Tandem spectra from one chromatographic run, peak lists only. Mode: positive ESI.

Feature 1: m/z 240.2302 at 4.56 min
|peak_mz|RelativeIntensity [%]|
|:-:|:-:|
|94.062|3|
|105.033|39|
|106.038|3|
|124.041|3|
|136.084|4|
|161.063|3|
|163.074|60|
|163.111|3|
|164.077|6|
|165.089|3|
|167.016|4|
|168.110|3|
|181.080|3|
|183.065|3|
|183.169|5|
|203.183|3|
|205.095|3|
|220.138|3|
|228.070|3|
|237.102|3|
|238.107|3|
|240.231|100|

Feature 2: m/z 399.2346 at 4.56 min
|peak_mz|RelativeIntensity [%]|
|:-:|:-:|
|111.073|10|
|119.078|10|
|128.063|11|
|132.053|11|
|156.987|10|
|157.104|13|
|159.079|10|
|189.112|16|
|209.115|28|
|211.129|36|
|225.149|16|
|227.127|42|
|228.126|11|
|240.111|10|
|242.174|11|
|264.141|10|
|363.180|10|
|364.214|11|
|365.226|20|
|366.283|14|
|397.181|14|
|399.237|100|

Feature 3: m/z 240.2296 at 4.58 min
|peak_mz|RelativeIntensity [%]|
|:-:|:-:|
|105.033|74|
|109.098|9|
|117.007|8|
|117.086|7|
|123.044|8|
|125.095|8|
|149.093|16|
|154.093|7|
|163.035|7|
|163.075|100|
|164.081|16|
|167.104|7|
|177.015|7|
|181.117|10|
|184.097|8|
|197.128|7|
|203.146|7|
|205.112|8|
|208.087|8|
|222.116|7|
|238.170|12|
|240.230|63|

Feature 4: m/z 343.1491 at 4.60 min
|peak_mz|RelativeIntensity [%]|
|:-:|:-:|
|105.033|51|
|106.035|9|
|115.056|6|
|149.060|5|
|155.103|5|
|162.999|5|
|163.075|100|
|164.077|17|
|165.081|7|
|174.110|6|
|178.123|5|
|180.009|5|
|211.129|5|
|240.229|21|
|241.238|11|
|242.121|6|
|276.145|5|
|279.194|8|
|291.198|18|
|307.195|7|
|309.209|12|
|313.134|6|

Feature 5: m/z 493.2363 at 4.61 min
|peak_mz|RelativeIntensity [%]|
|:-:|:-:|
|105.071|4|
|125.058|5|
|125.097|7|
|146.100|4|
|173.135|4|
|187.114|4|
|205.121|4|
|208.093|4|
|210.148|4|
|211.135|4|
|221.087|4|
|223.142|4|
|249.109|5|
|255.171|4|
|364.073|4|
|444.374|4|
|455.275|4|
|457.301|5|
|477.286|4|
|491.254|7|
|491.292|10|
|493.239|100|

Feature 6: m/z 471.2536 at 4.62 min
|peak_mz|RelativeIntensity [%]|
|:-:|:-:|
|97.066|9|
|101.057|9|
|107.050|13|
|109.100|9|
|145.101|14|
|181.120|11|
|209.116|24|
|227.127|93|
|228.137|11|
|233.076|12|
|245.138|100|
|247.143|14|
|261.108|36|
|283.152|47|
|284.159|13|
|295.184|12|
|417.279|18|
|435.267|16|
|436.272|15|
|453.246|75|
|454.249|23|
|455.263|13|

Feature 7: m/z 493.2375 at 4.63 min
|peak_mz|RelativeIntensity [%]|
|:-:|:-:|
|109.105|4|
|123.115|4|
|166.095|3|
|209.120|8|
|228.091|3|
|249.102|4|
|267.157|7|
|273.165|5|
|291.195|4|
|297.111|3|
|305.143|3|
|310.063|3|
|331.228|4|
|401.219|7|
|413.240|5|
|419.286|5|
|455.261|7|
|477.317|5|
|490.340|3|
|491.258|5|
|491.306|9|
|493.240|100|

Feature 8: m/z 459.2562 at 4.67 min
|peak_mz|RelativeIntensity [%]|
|:-:|:-:|
|109.102|10|
|111.084|11|
|135.081|9|
|151.110|17|
|169.119|12|
|185.091|9|
|215.133|10|
|227.126|74|
|239.159|13|
|247.127|9|
|253.142|100|
|255.162|12|
|261.104|13|
|271.151|17|
|272.157|13|
|275.082|9|
|379.245|9|
|403.284|10|
|413.197|9|
|423.233|42|
|441.249|67|
|442.249|35|

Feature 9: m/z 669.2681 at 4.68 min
|peak_mz|RelativeIntensity [%]|
|:-:|:-:|
|91.054|12|
|95.050|8|
|107.047|8|
|118.074|7|
|129.069|7|
|163.077|16|
|169.101|11|
|175.110|8|
|187.113|9|
|202.125|8|
|253.103|8|
|256.169|8|
|282.187|8|
|287.132|8|
|289.177|8|
|337.196|12|
|485.274|11|
|549.222|11|
|601.355|8|
|637.410|8|
|643.841|8|
|669.273|100|

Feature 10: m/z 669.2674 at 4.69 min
|peak_mz|RelativeIntensity [%]|
|:-:|:-:|
|95.046|7|
|105.068|9|
|129.093|5|
|136.084|6|
|143.086|7|
|153.087|5|
|169.100|9|
|185.135|7|
|227.059|5|
|227.142|9|
|281.160|4|
|288.167|7|
|295.141|4|
|301.165|5|
|349.195|7|
|357.958|4|
|365.133|7|
|433.218|5|
|588.346|6|
|666.372|4|
|667.332|5|
|669.271|100|

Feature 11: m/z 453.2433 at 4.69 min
|peak_mz|RelativeIntensity [%]|
|:-:|:-:|
|119.085|5|
|131.091|5|
|153.098|5|
|186.139|4|
|189.107|5|
|209.115|8|
|227.126|28|
|245.134|6|
|251.049|5|
|299.199|5|
|310.192|5|
|315.954|5|
|341.217|5|
|351.204|4|
|379.217|5|
|380.297|5|
|433.312|4|
|435.290|8|
|438.269|4|
|451.224|5|
|451.272|9|
|453.245|100|

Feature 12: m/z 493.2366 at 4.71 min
|peak_mz|RelativeIntensity [%]|
|:-:|:-:|
|121.065|5|
|135.084|5|
|146.073|5|
|149.098|5|
|149.132|5|
|150.097|5|
|151.107|5|
|167.065|5|
|215.181|6|
|217.157|8|
|233.099|5|
|275.208|7|
|283.151|5|
|295.237|6|
|348.149|6|
|455.266|9|
|456.257|8|
|459.296|8|
|462.715|5|
|477.317|7|
|491.294|17|
|493.240|100|

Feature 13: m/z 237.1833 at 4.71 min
|peak_mz|RelativeIntensity [%]|
|:-:|:-:|
|98.970|9|
|105.035|50|
|105.068|10|
|109.065|8|
|109.096|8|
|121.067|8|
|121.105|11|
|123.106|9|
|127.109|19|
|133.101|26|
|135.077|9|
|145.099|10|
|149.132|9|
|151.111|30|
|155.111|19|
|161.066|8|
|161.096|8|
|163.074|100|
|164.079|16|
|192.100|10|
|194.982|10|
|237.182|16|

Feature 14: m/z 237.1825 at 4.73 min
|peak_mz|RelativeIntensity [%]|
|:-:|:-:|
|105.034|41|
|121.100|7|
|125.095|12|
|127.112|11|
|128.007|7|
|133.061|8|
|139.987|8|
|143.107|11|
|147.117|8|
|148.118|9|
|151.111|30|
|153.091|7|
|155.108|19|
|163.074|100|
|164.080|24|
|167.107|8|
|177.124|14|
|206.133|8|
|219.140|9|
|231.118|8|
|235.124|10|
|237.182|10|

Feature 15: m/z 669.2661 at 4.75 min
|peak_mz|RelativeIntensity [%]|
|:-:|:-:|
|117.071|13|
|133.065|11|
|145.102|14|
|169.102|15|
|185.083|11|
|185.133|13|
|201.124|13|
|207.109|13|
|227.123|11|
|271.166|11|
|305.129|15|
|309.145|15|
|310.154|13|
|335.178|12|
|365.139|13|
|380.220|11|
|429.180|12|
|498.728|11|
|529.262|12|
|637.311|15|
|667.337|25|
|669.272|100|

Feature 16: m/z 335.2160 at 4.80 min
|peak_mz|RelativeIntensity [%]|
|:-:|:-:|
|99.045|2|
|109.025|2|
|109.098|2|
|147.114|4|
|149.060|16|
|149.095|2|
|150.064|11|
|151.063|2|
|152.106|3|
|182.136|2|
|192.144|2|
|214.066|3|
|219.099|2|
|223.084|3|
|225.110|2|
|267.155|2|
|293.140|4|
|301.179|4|
|317.211|3|
|319.220|3|
|333.204|6|
|335.218|100|

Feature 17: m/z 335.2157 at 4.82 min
|peak_mz|RelativeIntensity [%]|
|:-:|:-:|
|105.034|5|
|123.082|4|
|147.121|3|
|149.059|11|
|150.063|11|
|151.063|4|
|159.114|4|
|175.145|4|
|177.127|3|
|214.084|3|
|222.081|3|
|223.122|3|
|231.182|3|
|251.151|3|
|263.234|3|
|273.085|3|
|280.232|3|
|297.201|3|
|301.175|4|
|333.170|3|
|333.199|7|
|335.219|100|

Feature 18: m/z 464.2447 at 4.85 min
|peak_mz|RelativeIntensity [%]|
|:-:|:-:|
|105.071|18|
|119.083|11|
|147.116|100|
|148.120|18|
|149.097|6|
|163.074|7|
|175.108|6|
|185.108|6|
|207.136|16|
|225.104|8|
|227.124|7|
|253.174|7|
|267.155|13|
|298.154|11|
|327.178|26|
|387.200|94|
|388.203|18|
|389.214|9|
|425.263|7|
|427.274|7|
|428.270|6|
|461.270|9|

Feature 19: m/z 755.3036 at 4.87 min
|peak_mz|RelativeIntensity [%]|
|:-:|:-:|
|117.074|4|
|167.085|6|
|187.109|5|
|193.122|5|
|219.095|4|
|223.141|5|
|227.122|4|
|228.169|6|
|253.154|10|
|314.186|4|
|333.189|5|
|339.226|4|
|377.156|4|
|416.255|7|
|455.250|4|
|494.247|5|
|515.225|5|
|562.013|4|
|614.290|5|
|739.466|5|
|753.438|4|
|755.308|100|

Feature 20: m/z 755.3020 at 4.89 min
|peak_mz|RelativeIntensity [%]|
|:-:|:-:|
|95.050|9|
|105.070|9|
|107.085|8|
|117.068|9|
|131.083|8|
|156.089|7|
|157.102|11|
|167.085|7|
|169.097|11|
|171.114|8|
|181.100|8|
|195.116|18|
|221.133|7|
|235.147|8|
|253.155|7|
|374.203|7|
|614.291|9|
|751.370|8|
|752.365|7|
|753.370|8|
|753.406|8|
|755.309|100|

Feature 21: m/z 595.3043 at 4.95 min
|peak_mz|RelativeIntensity [%]|
|:-:|:-:|
|123.080|6|
|125.096|5|
|155.105|5|
|163.076|5|
|209.078|5|
|211.092|5|
|227.126|4|
|275.159|4|
|279.156|5|
|281.144|5|
|302.153|6|
|309.159|4|
|337.098|6|
|365.130|5|
|386.217|5|
|538.349|4|
|557.321|5|
|577.346|6|
|579.372|5|
|592.361|5|
|593.331|16|
|595.309|100|

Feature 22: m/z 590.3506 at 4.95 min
|peak_mz|RelativeIntensity [%]|
|:-:|:-:|
|123.079|23|
|125.098|23|
|209.151|14|
|227.125|35|
|243.123|19|
|245.136|21|
|313.197|15|
|347.181|14|
|365.140|17|
|387.242|23|
|399.243|16|
|403.260|14|
|413.214|55|
|455.254|14|
|535.328|14|
|537.340|20|
|553.335|29|
|555.319|100|
|556.317|24|
|559.341|14|
|573.344|22|
|575.267|19|

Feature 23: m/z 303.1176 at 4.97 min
|peak_mz|RelativeIntensity [%]|
|:-:|:-:|
|113.058|7|
|113.097|6|
|119.084|8|
|125.048|6|
|137.058|6|
|149.061|13|
|151.039|6|
|166.034|6|
|180.992|6|
|192.072|6|
|199.095|6|
|218.096|7|
|225.184|6|
|235.116|12|
|247.199|6|
|249.191|6|
|267.162|6|
|267.196|9|
|285.108|6|
|287.188|8|
|301.176|6|
|303.119|100|

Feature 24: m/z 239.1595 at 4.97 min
|peak_mz|RelativeIntensity [%]|
|:-:|:-:|
|95.048|7|
|95.085|6|
|99.039|7|
|105.032|42|
|117.092|6|
|119.052|9|
|125.912|6|
|139.109|5|
|141.090|5|
|163.007|6|
|163.074|100|
|164.078|15|
|165.023|7|
|165.085|6|
|169.083|7|
|172.098|6|
|179.988|5|
|221.110|12|
|223.172|10|
|239.160|48|

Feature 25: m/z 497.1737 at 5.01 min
|peak_mz|RelativeIntensity [%]|
|:-:|:-:|
|104.060|8|
|109.063|9|
|131.084|8|
|132.095|9|
|149.058|12|
|178.123|9|
|193.126|9|
|211.135|11|
|227.130|11|
|261.111|23|
|303.157|9|
|337.105|19|
|339.193|11|
|375.251|10|
|378.195|9|
|443.307|11|
|445.294|13|
|448.310|9|
|477.288|9|
|480.302|9|
|495.266|13|
|497.175|100|

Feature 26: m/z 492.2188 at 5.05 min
|peak_mz|RelativeIntensity [%]|
|:-:|:-:|
|105.034|38|
|105.072|8|
|107.083|7|
|117.090|36|
|118.094|11|
|125.090|5|
|143.119|5|
|149.021|8|
|149.059|100|
|150.060|8|
|184.073|11|
|193.085|48|
|195.090|6|
|211.097|7|
|265.106|12|
|279.160|5|
|309.134|7|
|341.101|34|
|342.111|14|
|399.141|11|
|457.278|6|
|489.313|6|

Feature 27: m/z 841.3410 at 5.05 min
|peak_mz|RelativeIntensity [%]|
|:-:|:-:|
|91.052|4|
|105.068|6|
|115.057|7|
|143.086|13|
|195.059|4|
|195.117|5|
|197.134|5|
|207.110|5|
|221.136|9|
|245.116|5|
|279.170|5|
|370.701|5|
|381.263|5|
|421.194|11|
|439.268|5|
|481.220|8|
|541.242|9|
|699.329|5|
|700.320|5|
|781.311|5|
|837.389|5|
|841.347|100|

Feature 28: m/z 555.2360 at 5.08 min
|peak_mz|RelativeIntensity [%]|
|:-:|:-:|
|107.084|11|
|121.102|9|
|131.084|11|
|135.081|9|
|143.107|9|
|145.103|13|
|173.130|9|
|227.122|9|
|245.139|8|
|295.219|9|
|365.230|8|
|387.248|7|
|399.238|7|
|521.308|15|
|523.353|12|
|535.351|11|
|537.336|7|
|538.343|9|
|539.341|8|
|541.299|8|
|553.309|10|
|555.241|100|

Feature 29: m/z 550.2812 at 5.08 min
|peak_mz|RelativeIntensity [%]|
|:-:|:-:|
|107.085|15|
|116.060|17|
|117.070|25|
|128.061|17|
|131.085|23|
|145.100|19|
|173.131|100|
|174.136|18|
|233.153|96|
|245.153|14|
|293.171|21|
|337.106|14|
|359.204|15|
|413.217|23|
|414.213|19|
|473.237|93|
|474.235|26|
|475.240|13|
|515.296|19|
|535.321|13|
|547.360|51|
|548.358|31|

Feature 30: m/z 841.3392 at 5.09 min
|peak_mz|RelativeIntensity [%]|
|:-:|:-:|
|107.048|7|
|129.069|5|
|131.082|11|
|157.098|6|
|181.102|6|
|207.120|7|
|219.122|7|
|221.133|10|
|280.181|6|
|333.207|11|
|421.200|8|
|481.216|8|
|482.213|8|
|496.297|6|
|541.241|14|
|649.662|6|
|699.325|6|
|837.384|6|
|837.479|7|
|838.394|6|
|838.472|6|
|841.344|100|

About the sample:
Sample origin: Homo sapiens
Acquired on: maXis
Material: skin swab
Title: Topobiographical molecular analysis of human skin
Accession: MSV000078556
